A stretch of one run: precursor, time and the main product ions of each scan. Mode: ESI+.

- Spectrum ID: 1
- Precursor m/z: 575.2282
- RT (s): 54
#	m/z	Int.
1	572.1472	4
2	453.0358	4
3	444.4539	4
4	381.0357	9
5	367.8684	5
6	367.1390	10
7	366.1393	48
8	365.1292	100
9	365.0802	22
10	347.0742	4
11	343.7826	6
12	338.1113	20
13	337.0993	91
14	337.0416	9
15	317.0946	6
16	315.0902	7
17	262.1190	16
18	261.1110	56
19	261.0707	8
20	248.2920	4
21	243.0992	12
22	234.0467	12
23	233.0586	13
24	84.0704	4
//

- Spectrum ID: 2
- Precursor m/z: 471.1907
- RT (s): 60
#	m/z	Int.
1	338.1030	35
2	337.1049	100
3	337.0553	17
4	325.1969	10
5	262.1246	10
6	261.1044	59
7	233.0793	14
8	157.0842	15
9	145.9377	4
//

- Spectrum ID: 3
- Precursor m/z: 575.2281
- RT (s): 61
#	m/z	Int.
1	559.3593	6
2	550.6483	6
3	493.1246	5
4	429.0650	12
5	381.0365	9
6	366.1404	20
7	366.1090	17
8	365.1280	100
9	338.1008	52
10	337.9351	6
11	337.1026	100
12	262.1037	23
13	261.1091	83
14	233.0707	26
15	149.0542	17
16	128.0835	5
17	92.8663	5
18	89.1161	5
//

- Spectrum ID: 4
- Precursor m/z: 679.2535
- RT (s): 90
#	m/z	Int.
1	519.0246	5
2	508.0719	6
3	366.1350	23
4	366.0464	5
5	365.1299	100
6	365.0353	6
7	363.1750	4
8	339.1072	7
9	338.1157	16
10	337.1010	56
11	337.0293	9
//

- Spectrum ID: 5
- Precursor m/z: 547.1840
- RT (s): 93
#	m/z	Int.
1	527.1741	6
2	407.0365	9
3	401.1228	4
4	389.0277	5
5	339.0814	6
6	338.1299	11
7	338.0910	11
8	338.0608	10
9	337.1074	100
10	233.0728	8
//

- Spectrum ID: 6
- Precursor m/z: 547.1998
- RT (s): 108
#	m/z	Int.
1	531.2981	5
2	513.1967	7
3	511.1794	6
4	346.0355	8
5	339.1206	5
6	338.1019	28
7	337.2177	11
8	337.1044	100
9	337.0613	24
10	255.0772	6
11	234.0989	10
12	233.0798	19
13	233.0327	7
14	146.0110	8
//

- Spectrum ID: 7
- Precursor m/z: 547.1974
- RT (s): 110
#	m/z	Int.
1	531.1714	10
2	453.2723	5
3	446.1152	6
4	345.1153	11
5	339.1073	5
6	338.1035	41
7	338.0642	6
8	338.0354	5
9	337.1043	100
10	336.9673	7
11	261.1142	6
12	235.1087	5
13	233.0728	13
14	144.0851	5
15	137.1306	6
//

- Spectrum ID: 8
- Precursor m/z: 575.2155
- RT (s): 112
#	m/z	Int.
1	445.1097	17
2	421.0713	8
3	369.7897	5
4	368.1395	8
5	367.1551	14
6	367.1151	8
7	366.1389	9
8	366.1086	6
9	365.1331	50
10	365.0763	7
11	357.2084	11
12	337.1070	100
13	337.0398	10
14	319.0946	6
15	303.0752	7
16	262.1207	10
17	261.1096	8
18	261.0872	20
19	233.0885	6
20	192.8677	4
//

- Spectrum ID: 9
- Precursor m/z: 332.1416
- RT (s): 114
#	m/z	Int.
1	315.1235	43
2	315.0987	23
3	298.9708	9
4	283.3473	9
5	278.0944	9
6	248.2215	9
7	167.0707	45
8	149.0838	11
9	149.0566	100
10	105.0374	26
//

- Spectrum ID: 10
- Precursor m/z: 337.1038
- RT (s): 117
#	m/z	Int.
1	337.1040	100
2	239.9771	3
//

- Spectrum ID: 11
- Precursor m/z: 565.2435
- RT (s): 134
#	m/z	Int.
1	563.1318	18
2	535.0220	8
3	523.1336	8
4	468.7083	11
5	403.1633	16
6	403.0981	12
7	367.1497	17
8	366.1283	19
9	365.1389	28
10	365.0909	9
11	354.0754	11
12	353.1162	15
13	351.1153	11
14	338.1760	13
15	338.1175	10
16	337.0908	25
17	325.2250	10
18	325.1634	13
19	297.0850	14
20	267.1153	15
21	252.1102	28
22	251.1203	100
23	246.1748	9
24	231.1002	9
25	218.0121	12
26	217.0908	17
27	185.0919	14
28	181.0410	8
//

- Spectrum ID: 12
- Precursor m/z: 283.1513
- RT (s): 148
#	m/z	Int.
1	283.1497	100
2	281.1354	13
3	277.0345	3
4	267.1507	5
5	266.1393	4
6	265.2573	6
7	265.1301	6
8	265.1008	3
9	262.1154	2
10	259.0499	6
11	249.1428	4
12	248.2489	6
13	223.0901	5
14	215.0156	7
15	213.1591	6
16	200.1575	4
17	199.2168	9
18	195.0935	5
19	193.9884	4
20	167.1095	7
21	118.9984	3
22	113.1204	1
23	108.9308	2
//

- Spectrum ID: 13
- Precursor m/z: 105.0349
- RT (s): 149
#	m/z	Int.
1	105.0335	100
2	76.0292	18
//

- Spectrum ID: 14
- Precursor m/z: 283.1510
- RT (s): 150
#	m/z	Int.
1	281.1271	100
2	281.0954	33
3	267.0629	39
4	266.2534	41
5	265.2496	19
6	265.1393	50
7	264.0863	40
8	261.0323	10
9	247.2329	84
10	239.0853	52
11	239.0590	18
12	235.0562	25
13	227.2016	30
14	220.1279	30
15	209.1852	69
16	207.1672	52
17	185.0604	36
18	173.0946	57
19	156.1134	47
//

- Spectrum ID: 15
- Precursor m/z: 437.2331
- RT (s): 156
#	m/z	Int.
1	437.2298	100
2	422.8535	3
3	419.1200	8
4	397.7731	3
5	341.0884	7
6	327.1781	4
7	313.0526	5
8	304.0638	7
9	277.1341	15
10	277.0612	6
11	257.1766	10
12	240.0951	7
13	238.9636	3
14	187.0098	7
15	138.0752	10
//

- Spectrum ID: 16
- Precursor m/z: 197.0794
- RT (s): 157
#	m/z	Int.
1	141.0325	64
2	140.0431	91
3	121.1063	100
//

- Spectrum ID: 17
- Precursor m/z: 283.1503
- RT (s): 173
#	m/z	Int.
1	283.1500	100
2	281.1530	12
3	281.0948	17
4	266.1712	12
5	265.1748	12
6	265.1250	13
7	264.1269	12
8	255.0388	9
9	249.1156	11
10	241.0197	6
11	231.1349	10
12	225.0939	9
13	223.0340	15
14	210.1991	10
15	209.1994	14
16	199.1736	14
17	193.1616	10
18	191.1710	17
19	189.0880	6
20	179.0757	15
21	171.1457	13
22	167.0520	12
23	163.9366	12
24	163.0457	14
25	157.0996	11
26	153.1214	13
27	94.0923	5
//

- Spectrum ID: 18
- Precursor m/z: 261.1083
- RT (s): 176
#	m/z	Int.
1	243.1326	73
2	227.1686	68
3	225.0936	96
4	215.1294	51
5	209.1585	76
6	207.9629	65
7	207.1044	58
8	198.1153	100
9	179.1048	72
10	167.1428	51
11	160.0748	45
12	125.0578	92
13	123.0863	79
14	85.0620	86
//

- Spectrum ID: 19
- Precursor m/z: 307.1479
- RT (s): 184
#	m/z	Int.
1	305.1317	100
2	305.0422	20
3	298.9162	9
4	291.1431	28
5	290.1398	17
6	289.2766	19
7	289.1256	38
8	263.0708	29
9	256.8631	32
10	244.7387	11
11	215.1383	26
12	190.1007	26
13	166.0526	19
14	165.1243	26
15	123.0383	20
//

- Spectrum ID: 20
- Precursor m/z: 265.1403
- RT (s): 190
#	m/z	Int.
1	249.1424	73
2	249.1000	100
3	247.1266	29
4	239.0980	37
5	231.1332	29
6	231.0776	34
7	227.7407	13
8	213.1296	40
9	209.1065	42
10	207.1315	51
11	205.0812	42
12	205.0488	34
13	201.0963	38
14	187.0662	34
15	176.1071	32
16	172.0385	27
17	169.1045	32
18	169.0428	35
19	167.1018	43
20	162.0697	68
21	159.0786	37
22	153.0466	45
23	149.0879	41
24	141.0905	47
25	119.0856	33
26	105.0746	24
27	105.0321	34
28	93.0671	51
//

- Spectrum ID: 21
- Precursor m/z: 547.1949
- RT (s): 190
#	m/z	Int.
1	365.1670	4
2	338.1042	17
3	337.1036	100
4	311.0469	5
5	307.1410	9
6	261.1068	4
7	241.1193	5
8	234.0677	4
9	233.1543	5
10	233.0730	10
//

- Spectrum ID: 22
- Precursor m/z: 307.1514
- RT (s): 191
#	m/z	Int.
1	307.1499	100
2	305.2489	5
3	305.2182	5
4	289.1269	6
5	289.0663	3
6	287.0579	2
7	277.2941	2
8	273.1323	4
9	269.1615	3
10	261.9451	1
11	244.1159	4
12	225.0102	4
13	205.0654	1
14	193.0603	5
15	187.1081	3
16	181.0510	4
17	177.0888	5
18	158.0419	2
19	157.0500	5
20	108.0735	5
//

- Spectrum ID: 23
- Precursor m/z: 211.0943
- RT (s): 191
#	m/z	Int.
1	211.0919	52
2	196.8876	5
3	193.1678	8
4	193.0679	19
5	177.0897	14
6	175.1082	14
7	167.1415	6
8	165.0581	19
9	163.0703	13
10	150.0675	18
11	149.0625	100
12	149.0196	16
13	121.0994	13
14	105.0303	52
//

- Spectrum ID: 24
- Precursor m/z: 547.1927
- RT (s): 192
#	m/z	Int.
1	339.0908	5
2	338.8893	5
3	338.1128	15
4	338.0891	13
5	337.1029	100
6	331.0513	5
7	299.9003	4
8	267.1524	4
9	233.0791	22
10	181.0467	6
//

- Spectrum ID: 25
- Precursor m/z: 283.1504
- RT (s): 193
#	m/z	Int.
1	283.1505	100
2	267.0656	5
3	266.2519	8
4	265.2598	6
5	265.2326	9
6	265.1434	10
7	261.0576	7
8	251.0679	7
9	247.1808	5
10	223.1341	7
11	209.0779	5
12	207.1317	10
13	199.1557	5
14	189.1587	6
15	183.0338	4
16	180.0592	6
17	168.1087	7
18	163.0596	6
19	159.1210	6
20	158.1102	7
21	156.0951	4
22	129.0948	10
23	125.0948	9
24	115.0752	9
25	113.0676	8
26	111.1102	7
27	107.0815	6
28	99.0334	6
//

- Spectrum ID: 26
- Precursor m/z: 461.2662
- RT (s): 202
#	m/z	Int.
1	443.0932	20
2	424.2436	16
3	353.2342	18
4	295.9895	21
5	283.1715	28
6	253.1033	19
7	252.1574	20
8	251.1659	41
9	251.1449	26
10	251.1308	20
11	249.1234	15
12	234.0701	14
13	233.0814	100
14	222.1449	17
15	221.0738	18
16	213.0225	22
17	210.0940	16
18	200.0417	17
19	193.1052	16
20	185.1232	14
21	180.0762	15
22	178.1161	18
23	177.0776	18
24	161.1156	16
25	133.0873	41
26	118.0838	17
27	108.0743	16
28	89.0655	14
//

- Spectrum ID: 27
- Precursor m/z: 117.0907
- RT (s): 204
#	m/z	Int.
1	117.0931	100
2	75.0496	10
//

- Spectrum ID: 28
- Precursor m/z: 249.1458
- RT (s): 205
#	m/z	Int.
1	249.1426	100
2	245.1044	16
3	221.1325	4
4	215.0181	11
5	197.0150	11
6	173.0205	12
7	156.9645	14
8	153.0086	17
9	111.0457	12
10	110.8833	4
//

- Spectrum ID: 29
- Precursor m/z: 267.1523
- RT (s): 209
#	m/z	Int.
1	267.1535	100
2	265.2389	14
3	264.8662	8
4	251.7331	11
5	251.1370	21
6	250.9385	12
7	250.1528	12
8	249.1907	13
9	249.1549	23
10	249.1144	31
11	249.0634	21
12	246.1118	18
13	231.1481	21
14	206.0165	17
15	194.7923	6
16	192.1119	12
17	182.0446	10
18	179.0108	25
19	167.0701	13
20	151.0715	21
21	125.0896	15
22	121.1027	21
//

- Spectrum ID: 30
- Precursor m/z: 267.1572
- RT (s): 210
#	m/z	Int.
1	267.1557	100
2	265.2704	5
3	265.1391	8
4	251.2085	10
5	250.7743	3
6	249.1532	4
7	249.0889	12
8	216.0217	15
9	209.1134	10
10	203.0632	10
11	202.0930	9
12	189.1661	12
13	153.0956	11
14	110.0701	22
//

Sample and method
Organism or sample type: Homo sapiens
Instrument: maXis
Sample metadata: treatment: decomposition of donor body outdoors; extract: 80% methanol; method: reverse phase C18, positive ESI, maXis II; material: skin swab; clinical group: deceased
Title: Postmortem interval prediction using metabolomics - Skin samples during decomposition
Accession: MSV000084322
